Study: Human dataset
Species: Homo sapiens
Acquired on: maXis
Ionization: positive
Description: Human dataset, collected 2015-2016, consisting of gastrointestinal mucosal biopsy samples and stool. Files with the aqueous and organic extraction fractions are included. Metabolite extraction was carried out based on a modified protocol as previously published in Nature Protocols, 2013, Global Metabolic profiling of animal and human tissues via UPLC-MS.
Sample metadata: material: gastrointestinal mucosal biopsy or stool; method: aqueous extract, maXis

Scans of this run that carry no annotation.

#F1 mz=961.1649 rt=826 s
961.1639 <999> | 959.2860 <33> | 958.6411 <36> | 956.9759 <37> |
907.3793 <33> | 873.6062 <38> | 854.5641 <51> | 848.5939 <34> |
795.5454 <53> | 793.5114 <32> | 774.8720 <42> | 738.4734 <45> |
704.1352 <33> | 680.4664 <53> | 679.4609 <58> | 599.3529 <34> |
521.3337 <35> | 447.3239 <34> | 389.3060 <40> | 389.2443 <63> |
344.8992 <35> | 339.2124 <34> | 302.2043 <35> | 259.1447 <38> |
233.1709 <57> | 206.1397 <35> | 186.1205 <33> | 176.1363 <58> |
175.1342 <34> | 159.1350 <36> | 158.1048 <41> | 157.1265 <33> |
157.1074 <33> | 148.1615 <44> | 115.0727 <66>

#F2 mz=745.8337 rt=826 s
745.8307 <999> | 743.9504 <61> | 743.4929 <114> | 738.4885 <47> |
730.4490 <49> | 729.5349 <58> | 727.4990 <55> | 681.4361 <48> |
623.3830 <50> | 584.3875 <64> | 511.2897 <53> | 504.3204 <69> |
503.3134 <58> | 496.3132 <83> | 471.3270 <49> | 464.2726 <55> |
447.2917 <45> | 430.2944 <54> | 424.7761 <45> | 399.9725 <46> |
391.2272 <58> | 380.2458 <45> | 373.7342 <51> | 307.2801 <57> |
272.6997 <47> | 255.2063 <62> | 215.1833 <64> | 175.1295 <90> |
173.1563 <46> | 157.1205 <78> | 125.1050 <48>

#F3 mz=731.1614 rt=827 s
731.1592 <999> | 729.5663 <38> | 729.4802 <53> | 648.7769 <44> |
637.4078 <37> | 621.4163 <38> | 591.5245 <49> | 577.3985 <47> |
563.3636 <48> | 547.3749 <47> | 542.0101 <37> | 512.3253 <39> |
505.3288 <64> | 495.3123 <40> | 475.7988 <37> | 475.2824 <52> |
449.2772 <39> | 391.2185 <56> | 388.7395 <55> | 374.7429 <36> |
315.1797 <37> | 313.1888 <45> | 244.1626 <56> | 233.1814 <35> |
216.0600 <35> | 195.1174 <37> | 175.1333 <56> | 157.1192 <34> |
117.0890 <83> | 115.0800 <45>

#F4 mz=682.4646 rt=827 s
682.4597 <999> | 680.5276 <51> | 679.5271 <42> | 679.4681 <60> |
678.4543 <47> | 665.4349 <48> | 621.4249 <47> | 525.2651 <42> |
505.3503 <62> | 503.3081 <39> | 497.3345 <51> | 467.2982 <71> |
447.2832 <41> | 438.2989 <60> | 433.2740 <47> | 402.2554 <44> |
400.3148 <38> | 381.7097 <39> | 375.2359 <50> | 353.2168 <40> |
321.2408 <50> | 301.1983 <38> | 197.1128 <41> | 186.1277 <43> |
175.1364 <46>

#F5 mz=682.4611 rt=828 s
682.4578 <999> | 679.5333 <36> | 679.4539 <62> | 679.2104 <37> |
678.5115 <33> | 661.4515 <44> | 621.4172 <42> | 607.3918 <37> |
593.3832 <40> | 563.3718 <41> | 536.1188 <33> | 460.8009 <37> |
460.2998 <32> | 447.2882 <55> | 429.2776 <39> | 402.2645 <42> |
398.2312 <45> | 389.2484 <48> | 371.2568 <32> | 314.2018 <44> |
255.1559 <38> | 215.1600 <36> | 175.1348 <48> | 166.1294 <34> |
157.1176 <86> | 131.0917 <33> | 115.0740 <41>

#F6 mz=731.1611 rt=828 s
731.1576 <999> | 729.6372 <34> | 729.5041 <47> | 729.4688 <61> |
729.1684 <63> | 728.9891 <49> | 727.4760 <51> | 703.5862 <35> |
687.6871 <38> | 621.3982 <42> | 580.3867 <37> | 579.3540 <35> |
496.3346 <82> | 487.3086 <35> | 461.2979 <37> | 447.2921 <35> |
433.2803 <34> | 429.2864 <32> | 409.2586 <91> | 396.2162 <32> |
391.2423 <35> | 389.2654 <34> | 388.2414 <46> | 342.2285 <33> |
195.1479 <47> | 177.1084 <41> | 175.1331 <44> | 166.1302 <34> |
165.1003 <48> | 157.1030 <54> | 144.0839 <33> | 117.0924 <75>

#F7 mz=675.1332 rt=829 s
673.4474 <339> | 647.4092 <303> | 641.9221 <260> | 607.4041 <359> |
577.3667 <283> | 563.3799 <316> | 547.8566 <260> | 525.3481 <619> |
518.3318 <354> | 517.8304 <278> | 505.3335 <301> | 496.3298 <278> |
491.3163 <541> | 488.3152 <286> | 467.8036 <283> | 467.3080 <658> |
460.8020 <344> | 438.2735 <531> | 435.2708 <314> | 433.2787 <354> |
431.7970 <349> | 431.2751 <936> | 429.2826 <266> | 409.2568 <559> |
402.7598 <278> | 402.2551 <777> | 389.2517 <468> | 380.7458 <286> |
380.2443 <405> | 373.2358 <314> | 371.2360 <326> | 357.2769 <999> |
357.2229 <271> | 165.0904 <432> | 157.1223 <299> | 117.0922 <455>

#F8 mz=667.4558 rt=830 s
667.4515 <999> | 665.6707 <70> | 665.4501 <63> | 648.8027 <55> |
622.0123 <116> | 621.4268 <55> | 565.4012 <48> | 564.3700 <50> |
563.3680 <55> | 525.3461 <78> | 506.3362 <61> | 505.3249 <73> |
503.3156 <53> | 496.3284 <69> | 491.3136 <57> | 467.2985 <65> |
433.2764 <54> | 429.2964 <51> | 409.2722 <80> | 389.2470 <97> |
380.2433 <105> | 375.2338 <74> | 351.7262 <50> | 317.1900 <46> |
175.1318 <118> | 157.1216 <110> | 157.1009 <60> | 118.0941 <52> |
117.0941 <90> | 115.0794 <70> | 108.0871 <74>

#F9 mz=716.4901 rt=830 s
716.4850 <999> | 714.9694 <40> | 714.5053 <45> | 696.9037 <39> |
680.4539 <50> | 679.4832 <58> | 598.8856 <39> | 575.3206 <39> |
563.3687 <60> | 538.3795 <38> | 525.8329 <42> | 525.3537 <50> |
505.3281 <42> | 496.8245 <43> | 487.3200 <50> | 463.2785 <54> |
447.2957 <69> | 438.7854 <42> | 431.2860 <44> | 415.3009 <39> |
414.2928 <64> | 409.7646 <61> | 389.2423 <37> | 339.2672 <36> |
321.2435 <40> | 215.1463 <60> | 175.1329 <122> | 157.1202 <62> |
117.0915 <58> | 108.0849 <36>

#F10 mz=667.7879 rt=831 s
667.7852 <999> | 665.4318 <30> | 663.1818 <27> | 655.3787 <36> |
622.0383 <59> | 621.4223 <43> | 603.4145 <27> | 563.3664 <62> |
506.3338 <32> | 505.3267 <48> | 496.3458 <37> | 492.3034 <28> |
491.3201 <41> | 447.2873 <37> | 438.2881 <52> | 429.2791 <38> |
417.7708 <37> | 409.2574 <42> | 405.2437 <29> | 390.2546 <30> |
389.2465 <60> | 380.2441 <58> | 371.2616 <44> | 371.2365 <33> |
244.1562 <30> | 197.1142 <35> | 186.1240 <91> | 175.1318 <98> |
166.1297 <27> | 117.0894 <71> | 108.0851 <68>

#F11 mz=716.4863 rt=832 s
716.4836 <999> | 714.6403 <54> | 692.8007 <48> | 655.3635 <68> |
651.4398 <60> | 650.4525 <50> | 622.3998 <46> | 607.4163 <49> |
605.4129 <53> | 598.4082 <68> | 563.3801 <51> | 533.3300 <48> |
525.3308 <59> | 505.3338 <45> | 447.2922 <50> | 445.2867 <75> |
432.2603 <53> | 414.2995 <64> | 389.2496 <56> | 371.2321 <71> |
366.2327 <68> | 361.2178 <91> | 344.2159 <65> | 337.2157 <45> |
317.2005 <56> | 291.2253 <50> | 279.1517 <45> | 278.9267 <51> |
273.1930 <46> | 233.1730 <52> | 215.1386 <48> | 195.1521 <48> |
176.7865 <44> | 175.1376 <50> | 157.1213 <86> | 117.0921 <57>

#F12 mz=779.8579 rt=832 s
779.8529 <999> | 778.0186 <72> | 777.5659 <106> | 777.5213 <76> |
769.8722 <82> | 606.3848 <76> | 585.1093 <74> | 553.3278 <99> |
532.3836 <71> | 521.1562 <88> | 496.3183 <76> | 490.3214 <127> |
481.3404 <88> | 468.2903 <74> | 467.8149 <71> | 446.2807 <71> |
438.7856 <134> | 438.2862 <130> | 431.7448 <71> | 391.2304 <102> |
389.2502 <127> | 379.2525 <71> | 371.2342 <76> | 365.2037 <117> |
313.2060 <91> | 250.8031 <74> | 237.1270 <78> | 222.1382 <77> |
215.1475 <133> | 211.1098 <88> | 186.1185 <141> | 175.1320 <156> |
173.0975 <76> | 150.0887 <73> | 133.0893 <118> | 108.0873 <76>

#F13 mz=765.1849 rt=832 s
765.1801 <999> | 763.5818 <120> | 763.0840 <98> | 725.4495 <112> |
626.8886 <93> | 621.4224 <100> | 616.0382 <97> | 594.3742 <109> |
565.3672 <124> | 525.8445 <99> | 493.2869 <103> | 482.3044 <108> |
480.2808 <251> | 465.2863 <92> | 464.2803 <159> | 429.2697 <155> |
419.2571 <101> | 377.2113 <109> | 359.2156 <101> | 356.2693 <105> |
355.2607 <235> | 339.2661 <98> | 337.2502 <95> | 331.2037 <93> |
301.1915 <93> | 261.1316 <110> | 244.1658 <128> | 237.1361 <109> |
217.1321 <97> | 177.1074 <99> | 175.1339 <99> | 157.1217 <105> |
117.0929 <161> | 115.0740 <131>

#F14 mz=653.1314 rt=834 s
623.4301 <201> | 622.4317 <209> | 621.4103 <443> | 583.4639 <203> |
565.3891 <287> | 563.3667 <357> | 545.4006 <266> | 503.3359 <269> |
487.3202 <287> | 449.3002 <297> | 447.2944 <524> | 429.2740 <243> |
389.2512 <592> | 356.2706 <290> | 355.2592 <313> | 353.2355 <303> |
352.3234 <263> | 313.1880 <253> | 309.2519 <310> | 291.1327 <201> |
273.1633 <237> | 255.1559 <256> | 245.1539 <263> | 234.1764 <198> |
233.1748 <480> | 195.1453 <334> | 186.1203 <443> | 175.1322 <866> |
173.1152 <240> | 166.1257 <592> | 157.1199 <472> | 149.1296 <250> |
137.1055 <589> | 117.0905 <970> | 115.0748 <381> | 108.0850 <999>

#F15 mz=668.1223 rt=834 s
668.1174 <999> | 623.0261 <46> | 622.0344 <48> | 621.4254 <88> |
583.8696 <53> | 564.3826 <51> | 563.3742 <67> | 525.3308 <52> |
505.3321 <123> | 491.3208 <48> | 467.3091 <59> | 447.2908 <74> |
439.2880 <50> | 438.2859 <51> | 431.2776 <47> | 429.2838 <46> |
409.2667 <109> | 390.2491 <62> | 389.2464 <92> | 380.7511 <55> |
364.3330 <49> | 331.2049 <57> | 313.1971 <51> | 233.1787 <45> |
186.1209 <54> | 175.1341 <87> | 157.1265 <56> | 157.1005 <63> |
137.1091 <65> | 117.0911 <95> | 108.0869 <65>

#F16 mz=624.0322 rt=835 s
624.0317 <33> | 622.0284 <999> | 558.0151 <50> | 540.0045 <115> |
477.9880 <46>

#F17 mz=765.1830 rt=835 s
765.1826 <999> | 763.5836 <39> | 763.5413 <85> | 763.4914 <52> |
739.4951 <43> | 737.5096 <63> | 679.4603 <39> | 671.9492 <43> |
652.9913 <47> | 623.3976 <39> | 607.7430 <38> | 584.3777 <40> |
563.3773 <53> | 525.3308 <58> | 505.3401 <53> | 504.3026 <44> |
491.3173 <44> | 482.3152 <49> | 481.2823 <46> | 480.2771 <153> |
468.2859 <48> | 465.2799 <48> | 433.3880 <43> | 408.2601 <67> |
357.2744 <39> | 355.2570 <37> | 339.2673 <46> | 309.2529 <40> |
255.1732 <39> | 233.1803 <47> | 225.1611 <48> | 215.1482 <47> |
175.1338 <49> | 108.0862 <40>

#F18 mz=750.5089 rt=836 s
750.5040 <999> | 748.1083 <48> | 747.7322 <72> | 747.1607 <66> |
747.1530 <72> | 739.4703 <52> | 716.1531 <78> | 712.4706 <48> |
707.4664 <48> | 676.2067 <56> | 676.0670 <50> | 630.3915 <50> |
621.3998 <50> | 613.3303 <54> | 563.3788 <50> | 554.3835 <48> |
551.3307 <50> | 518.8282 <49> | 505.3346 <71> | 494.3368 <68> |
464.2790 <47> | 446.7854 <66> | 439.2852 <56> | 429.2764 <66> |
391.2335 <53> | 373.2207 <51> | 301.1950 <47> | 251.1847 <46> |
234.1737 <60> | 233.1730 <128> | 194.1220 <47> | 137.1053 <75> |
133.0909 <64> | 117.0912 <107>

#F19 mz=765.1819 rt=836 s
765.1815 <999> | 763.5329 <36> | 678.4157 <39> | 668.1163 <34> |
656.4492 <36> | 643.3998 <33> | 639.1512 <35> | 572.3788 <33> |
563.3774 <36> | 554.3745 <38> | 524.0681 <33> | 488.2734 <32> |
480.2812 <54> | 468.7975 <38> | 466.2977 <71> | 452.2158 <36> |
447.2767 <40> | 435.2619 <39> | 389.2453 <51> | 339.2661 <47> |
328.9403 <35> | 313.1949 <32> | 309.2584 <33> | 229.1505 <33> |
221.1151 <32> | 117.0931 <33>

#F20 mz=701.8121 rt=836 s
701.8069 <999> | 700.2075 <83> | 700.1573 <63> | 699.9578 <51> |
699.4971 <45> | 699.1221 <50> | 682.1973 <38> | 679.4644 <62> |
679.4191 <41> | 622.4174 <37> | 607.3899 <52> | 538.8550 <40> |
505.3280 <63> | 496.3411 <43> | 490.3251 <37> | 448.2941 <44> |
447.2901 <47> | 373.2036 <47> | 372.2392 <43> | 371.2320 <43> |
361.2099 <36> | 306.2658 <38> | 253.1567 <37> | 231.1311 <38> |
206.1427 <57> | 175.1312 <134> | 166.1248 <105> | 157.1245 <59> |
137.1049 <64> | 117.0890 <47>

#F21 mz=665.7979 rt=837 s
664.1012 <367> | 663.9370 <765> | 663.7641 <475> | 663.6828 <620> |
663.4463 <478> | 663.1209 <462> | 662.7740 <552> | 662.4570 <422> |
662.3324 <355> | 623.0200 <395> | 622.0099 <416> | 563.3860 <515> |
554.3646 <534> | 525.3564 <385> | 505.3286 <666> | 497.3172 <373> |
496.3231 <475> | 467.8108 <506> | 467.3124 <342> | 447.2956 <601> |
438.7870 <539> | 438.2902 <999> | 409.2593 <826> | 371.2364 <429> |
322.1918 <349> | 313.2006 <351> | 177.1190 <419> | 175.1343 <466> |
117.0906 <537>

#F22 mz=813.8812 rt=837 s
813.8790 <999> | 812.2983 <132> | 811.8425 <136> | 811.5825 <79> |
811.0170 <84> | 810.7582 <80> | 810.7223 <93> | 804.0551 <88> |
797.4587 <99> | 794.5336 <105> | 773.2726 <80> | 771.7730 <99> |
750.8231 <86> | 730.9227 <81> | 717.9807 <80> | 702.1335 <80> |
633.3782 <79> | 599.3970 <91> | 566.1205 <87> | 526.3516 <112> |
523.3348 <81> | 515.3254 <80> | 512.3300 <113> | 483.2971 <116> |
436.2474 <120> | 405.2278 <80> | 367.2184 <148> | 351.2149 <80> |
349.1777 <103> | 233.1708 <83> | 230.7863 <88> | 229.1384 <83> |
186.1205 <143> | 175.1333 <111> | 157.1213 <133>

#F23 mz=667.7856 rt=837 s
667.7855 <999> | 665.3448 <14> | 664.4358 <14> | 623.0129 <16> |
622.0306 <21> | 621.4130 <27> | 563.3665 <27> | 506.3503 <16> |
505.3327 <29> | 497.3224 <14> | 496.3289 <19> | 447.2993 <32> |
438.2839 <17> | 409.2638 <17> | 389.2529 <21> | 380.7420 <15> |
380.2403 <24> | 364.3311 <14> | 351.2203 <21> | 342.2095 <16> |
322.2090 <18> | 233.1753 <17> | 175.1317 <14> | 157.1255 <22> |
117.0915 <34>

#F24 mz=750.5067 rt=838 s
750.5075 <999> | 748.5558 <37> | 748.4900 <52> | 748.2621 <59> |
747.9932 <60> | 747.8182 <43> | 747.5076 <84> | 746.8271 <50> |
701.4736 <37> | 696.8034 <40> | 679.7460 <38> | 679.4682 <45> |
641.4358 <41> | 563.3710 <41> | 533.3476 <45> | 505.3291 <43> |
489.3229 <51> | 482.8028 <52> | 475.2961 <47> | 467.3086 <45> |
464.2569 <39> | 448.2969 <63> | 447.2810 <39> | 409.7635 <48> |
409.2682 <46> | 389.2514 <45> | 349.2447 <50> | 274.1789 <37> |
233.1749 <62> | 191.1223 <38> | 175.1306 <48> | 166.1264 <40> |
157.1227 <37> | 117.0927 <43> | 115.0786 <64>

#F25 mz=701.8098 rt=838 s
701.8062 <999> | 700.2111 <77> | 699.9567 <48> | 699.5065 <45> |
696.4321 <35> | 679.4893 <35> | 663.4637 <46> | 648.0954 <47> |
505.3397 <40> | 493.3285 <51> | 487.3167 <39> | 447.2962 <40> |
433.2806 <49> | 402.7597 <49> | 389.2480 <41> | 380.7462 <49> |
371.2300 <37> | 344.2085 <40> | 331.2050 <53> | 255.1556 <47> |
233.1726 <53> | 157.1011 <76> | 115.0775 <54> | 108.0887 <46> |
99.0825 <48>

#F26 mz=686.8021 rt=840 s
686.7972 <999> | 683.1158 <65> | 679.4620 <91> | 676.8536 <51> |
676.6672 <85> | 669.4956 <47> | 667.7783 <67> | 667.5045 <47> |
667.4476 <64> | 628.4142 <54> | 626.1263 <51> | 622.4231 <69> |
607.3796 <54> | 565.3252 <45> | 563.3804 <118> | 526.3850 <46> |
505.3344 <98> | 503.3079 <73> | 447.2903 <71> | 438.2939 <75> |
437.2900 <55> | 409.2599 <46> | 389.2518 <96> | 371.2360 <79> |
322.2108 <79> | 273.1779 <66> | 195.1477 <48> | 175.1332 <144> |
166.1302 <80> | 157.1248 <80> | 117.0943 <68> | 108.0865 <106>

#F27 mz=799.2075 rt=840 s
799.2065 <999> | 796.5677 <54> | 795.7822 <43> | 795.5477 <49> |
795.2137 <47> | 783.5028 <46> | 779.5161 <49> | 759.2240 <52> |
758.7306 <73> | 757.4757 <43> | 745.8048 <43> | 738.4909 <43> |
703.4120 <44> | 665.9111 <47> | 565.3615 <43> | 557.6901 <43> |
549.3441 <67> | 541.0793 <43> | 522.5747 <51> | 506.3516 <47> |
477.2954 <49> | 471.9495 <45> | 447.2907 <54> | 436.2598 <43> |
435.2669 <46> | 430.3853 <43> | 410.2532 <43> | 406.9964 <49> |
403.2790 <43> | 366.2262 <57> | 305.1488 <43> | 175.1325 <122> |
157.1030 <47> | 144.0791 <43> | 137.1064 <51> | 108.0824 <84>

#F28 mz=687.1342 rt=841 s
687.1326 <999> | 685.5519 <36> | 685.4617 <41> | 669.9847 <34> |
667.4835 <43> | 626.9583 <33> | 564.3863 <35> | 563.3776 <60> |
549.3476 <37> | 545.3586 <72> | 525.3583 <50> | 506.3413 <59> |
505.3326 <47> | 496.3432 <46> | 467.3080 <42> | 447.2885 <56> |
447.0209 <36> | 438.7854 <50> | 438.2804 <40> | 433.2716 <67> |
409.7605 <48> | 389.2458 <38> | 371.2476 <57> | 244.1613 <34> |
210.1307 <34> | 180.1017 <48> | 177.1152 <46> | 175.1328 <63> |
117.0906 <38> | 99.0817 <39>

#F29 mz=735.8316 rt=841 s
735.8307 <999> | 734.0796 <51> | 733.5074 <89> | 733.1778 <43> |
733.1379 <53> | 725.4929 <41> | 701.4980 <47> | 687.2173 <41> |
680.4490 <48> | 679.4484 <44> | 651.4363 <43> | 648.7314 <43> |
621.4225 <48> | 609.3877 <50> | 565.1359 <42> | 563.3799 <91> |
561.3541 <46> | 540.8599 <48> | 525.8783 <54> | 511.3431 <46> |
496.3331 <53> | 482.3100 <86> | 477.2953 <46> | 467.2999 <97> |
466.2936 <58> | 447.2977 <56> | 409.2693 <54> | 396.2518 <62> |
389.2471 <56> | 351.2247 <58> | 313.1937 <42> | 301.2122 <41> |
291.2135 <46> | 255.1579 <42> | 164.0862 <42> | 137.1075 <45>

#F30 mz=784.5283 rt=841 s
784.5264 <999> | 782.9593 <68> | 782.5371 <90> | 782.1130 <59> |
781.6995 <59> | 780.8502 <65> | 780.5115 <64> | 764.8417 <67> |
750.8849 <101> | 747.4797 <57> | 679.4318 <63> | 660.1715 <57> |
622.4119 <65> | 599.8842 <63> | 518.6694 <55> | 505.3481 <70> |
502.2734 <80> | 496.3370 <75> | 486.2547 <57> | 470.8001 <58> |
454.2621 <57> | 449.2629 <84> | 418.2387 <92> | 389.2455 <74> |
381.2317 <61> | 359.7664 <61> | 322.1893 <65> | 306.1961 <57> |
302.1951 <59> | 262.7067 <58> | 175.1321 <64> | 157.0955 <61> |
148.0038 <73> | 117.0897 <80>

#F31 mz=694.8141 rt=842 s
693.1283 <353> | 692.4598 <999> | 692.1299 <664> | 691.7880 <478> |
612.3956 <388> | 611.4036 <402> | 563.3668 <465> | 554.3743 <587> |
547.3466 <405> | 519.3359 <377> | 518.8271 <356> | 518.3539 <472> |
518.3404 <374> | 517.8439 <405> | 491.3101 <608> | 489.3165 <370> |
467.8039 <395> | 460.8065 <597> | 460.3094 <454> | 438.7923 <367> |
438.2801 <552> | 433.2728 <468> | 431.2748 <507> | 409.7580 <363> |
402.2576 <569> | 400.2512 <444> | 389.2468 <681> | 380.2365 <619> |
375.2276 <447> | 371.7329 <363> | 352.2353 <398> | 351.2241 <444> |
266.1761 <402> | 186.1186 <513> | 175.1310 <419> | 117.0913 <451>

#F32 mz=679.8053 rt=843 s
678.2048 <805> | 678.0938 <320> | 677.8033 <772> | 677.4861 <309> |
677.4407 <522> | 621.4103 <328> | 583.3889 <354> | 555.3676 <334> |
554.8583 <326> | 554.3724 <320> | 525.8536 <530> | 525.3495 <410> |
505.3408 <491> | 496.8339 <598> | 496.3354 <822> | 467.8027 <415> |
467.3004 <514> | 447.2927 <701> | 438.7736 <763> | 438.2861 <920> |
409.7674 <514> | 409.2634 <999> | 390.2540 <356> | 389.2546 <480> |
380.7620 <306> | 380.2440 <881> | 371.7424 <331> | 371.2393 <772> |
351.2232 <514> | 314.1945 <387> | 313.2004 <497> | 291.2130 <474> |
186.1245 <342> | 175.1335 <948> | 159.1399 <323> | 117.0923 <438>

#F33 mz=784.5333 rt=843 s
784.5280 <999> | 781.8961 <58> | 781.5447 <55> | 781.1653 <86> |
780.8447 <56> | 744.9953 <51> | 744.1590 <49> | 727.1558 <50> |
694.1267 <51> | 692.8007 <53> | 682.7848 <90> | 675.7151 <53> |
672.4213 <50> | 621.4084 <50> | 590.4216 <51> | 584.3947 <84> |
554.8926 <60> | 528.0164 <55> | 520.3252 <50> | 518.3206 <50> |
512.9968 <57> | 510.8264 <57> | 504.3519 <60> | 502.3173 <53> |
502.2561 <73> | 489.3185 <53> | 483.3014 <55> | 453.2872 <49> |
450.0093 <50> | 425.2546 <73> | 313.1970 <51> | 233.1931 <49> |
206.1356 <53> | 166.1254 <75> | 157.1279 <55> | 157.0980 <55>

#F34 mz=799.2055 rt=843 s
799.2053 <999> | 797.0696 <83> | 796.7691 <56> | 795.5187 <68> |
779.8273 <61> | 769.4733 <73> | 756.4902 <74> | 750.8348 <57> |
745.4977 <73> | 735.4770 <56> | 724.1053 <56> | 701.4499 <108> |
686.8054 <64> | 665.4182 <59> | 650.3140 <77> | 639.4330 <62> |
582.8826 <63> | 571.7219 <101> | 559.1176 <55> | 555.3489 <58> |
512.6543 <60> | 497.8342 <66> | 496.3497 <74> | 438.2837 <90> |
398.2431 <73> | 396.2637 <64> | 373.2247 <62> | 314.1877 <59> |
267.1739 <56> | 257.1336 <55> | 255.1492 <104> | 193.7809 <56> |
175.1341 <74> | 139.1155 <56> | 111.0732 <60> | 108.0899 <60>

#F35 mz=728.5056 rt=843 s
728.4994 <498> | 726.8375 <242> | 726.4802 <380> | 726.1418 <462> |
725.9841 <259> | 725.4791 <276> | 651.4241 <227> | 598.3885 <435> |
539.3633 <273> | 527.3307 <242> | 525.3527 <227> | 511.8203 <343> |
511.3387 <505> | 505.3280 <310> | 496.8371 <276> | 496.3278 <261> |
482.8161 <999> | 482.3080 <610> | 467.3076 <433> | 453.7898 <331> |
453.2878 <805> | 447.2888 <261> | 438.7878 <343> | 424.7754 <242> |
424.2726 <314> | 419.2519 <242> | 408.2529 <269> | 395.2450 <390> |
389.2521 <237> | 366.2335 <307> | 313.2034 <240> | 308.2019 <302> |
233.1762 <225> | 205.1466 <302> | 186.1248 <317> | 175.1351 <401>

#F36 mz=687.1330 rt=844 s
687.1332 <999> | 679.4581 <27> | 621.4166 <27> | 583.8893 <19> |
554.8582 <22> | 525.8515 <33> | 525.3444 <27> | 505.3368 <31> |
496.8397 <21> | 496.3237 <25> | 467.8138 <19> | 448.2956 <20> |
447.2872 <31> | 438.7862 <64> | 409.2573 <39> | 400.2633 <19> |
389.2561 <26> | 371.2376 <21> | 366.2428 <21> | 351.7256 <26> |
331.2145 <21> | 322.2097 <22> | 313.2002 <27> | 186.1244 <26> |
175.1339 <25> | 166.1269 <21> | 157.0997 <21> | 117.0937 <29> |
115.0742 <29> | 108.0856 <22>

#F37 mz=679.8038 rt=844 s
678.1928 <467> | 677.4445 <256> | 621.4115 <411> | 612.9127 <367> |
554.3731 <361> | 553.3647 <258> | 545.3610 <264> | 525.8444 <262> |
525.3492 <519> | 505.3366 <610> | 503.3215 <371> | 496.8329 <681> |
496.3293 <677> | 467.8054 <397> | 467.3022 <987> | 458.3019 <336> |
447.2940 <461> | 438.7834 <389> | 438.2860 <999> | 409.7711 <461> |
409.2624 <538> | 400.2580 <387> | 390.2596 <278> | 389.2494 <786> |
380.7410 <546> | 380.2445 <890> | 371.2356 <302> | 351.2190 <282> |
342.2183 <276> | 331.2043 <437> | 313.1989 <604> | 293.1806 <268> |
186.1198 <500> | 175.1319 <447> | 157.1039 <479> | 117.0922 <310>

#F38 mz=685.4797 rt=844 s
683.4747 <435> | 683.1390 <490> | 682.4601 <999> | 682.1344 <582> |
679.4588 <538> | 621.4142 <505> | 604.4213 <461> | 563.3840 <630> |
554.3625 <472> | 525.3354 <428> | 524.3279 <586> | 505.3235 <697> |
496.8371 <420> | 496.3283 <494> | 467.2981 <520> | 448.2836 <479> |
447.2914 <756> | 438.2805 <571> | 437.2789 <387> | 409.2621 <545> |
389.2553 <903> | 380.2421 <476> | 371.2434 <679> | 342.7148 <446> |
331.2045 <398> | 322.1982 <450> | 244.1703 <498> | 233.1733 <428> |
157.1216 <461> | 157.1014 <394> | 117.0913 <387>

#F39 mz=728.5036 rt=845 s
726.8268 <387> | 726.7332 <373> | 726.4890 <493> | 726.2292 <520> |
726.1407 <558> | 725.9980 <465> | 725.8080 <325> | 725.7334 <387> |
679.4739 <332> | 678.4419 <329> | 627.9056 <390> | 511.8366 <363> |
511.3302 <370> | 510.3222 <410> | 495.8140 <329> | 467.3062 <547> |
460.3067 <370> | 447.2920 <575> | 438.7808 <428> | 438.2877 <482> |
437.2720 <459> | 424.2637 <571> | 409.7571 <329> | 409.2636 <410> |
395.2485 <999> | 364.2346 <383> | 362.2177 <400> | 342.7192 <339> |
342.2102 <407> | 277.1925 <370> | 273.1798 <404> | 233.1817 <373> |
215.1409 <335> | 177.1149 <376> | 175.1368 <513> | 117.0914 <482>

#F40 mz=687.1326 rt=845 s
687.1332 <999> | 680.4805 <15> | 679.4544 <29> | 632.4365 <16> |
621.4199 <22> | 612.4144 <16> | 603.4075 <18> | 583.3740 <15> |
563.3660 <32> | 505.3286 <16> | 448.3063 <14> | 447.2895 <30> |
438.7915 <20> | 438.2877 <47> | 437.2764 <15> | 429.2725 <14> |
410.2625 <15> | 409.2630 <22> | 390.2455 <19> | 389.2446 <15> |
380.7384 <16> | 380.2364 <20> | 331.2042 <14> | 313.1923 <38> |
273.1815 <16> | 233.1778 <15> | 175.1313 <25> | 117.0917 <21> |
108.0850 <17>
